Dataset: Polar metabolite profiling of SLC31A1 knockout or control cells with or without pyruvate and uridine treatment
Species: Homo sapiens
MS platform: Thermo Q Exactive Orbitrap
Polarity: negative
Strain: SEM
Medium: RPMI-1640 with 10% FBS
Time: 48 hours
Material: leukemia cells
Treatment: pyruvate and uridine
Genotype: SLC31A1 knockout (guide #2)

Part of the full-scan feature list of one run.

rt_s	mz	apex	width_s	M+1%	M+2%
475	276.988	1.6e5	4	-	-
475	326.073	1.6e5	4	-	-
475	317.994	1.3e5	9	-	-
475	558.997	1.3e5	3	-	-
475	247.027	1.2e5	4	-	-
475	367.088	1.2e5	3	-	-
475	359.063	1.0e5	4	-	-
475	371.064	9.5e4	4	-	-
475	421.014	8.8e4	4	-	-
477	459.045	2.2e5	9	-	-
477	295.013	1.9e5	9	-	-
477	391.002	1.2e5	9	-	-
477	313.023	8.2e5	7	12	-
477	321.046	7.3e5	26	-	-
477	162.971	4.9e5	19	-	-
477	127.999	3.3e5	7	-	-
477	189.041	2.9e5	9	-	-
477	283.046	1.6e5	4	-	-
477	405.086	1.6e5	9	-	-
477	431.051	1.5e5	6	-	-
477	292.086	1.4e5	4	-	-
477	485.030	1.3e5	4	-	-
477	276.073	1.2e5	4	-	-
478	316.991	1.1e6	13	-	-
478	249.025	1.1e6	48	-	-
478	343.052	3.0e5	7	-	-
478	73.029	1.4e5	6	-	-
478	301.057	1.3e5	4	-	-
480	312.065	1.2e5	6	-	-
480	154.015	8.9e5	136	-	-
480	158.993	3.3e5	6	-	-
480	273.073	3.0e5	10	-	-
480	234.062	2.2e5	6	-	-
480	297.047	1.5e5	4	-	-
480	423.078	1.4e5	4	-	-
480	477.070	1.3e5	4	-	-
480	437.072	1.3e5	7	-	-
480	395.084	1.3e5	4	-	-
480	387.078	1.2e5	4	-	-
481	323.008	3.2e5	16	-	-
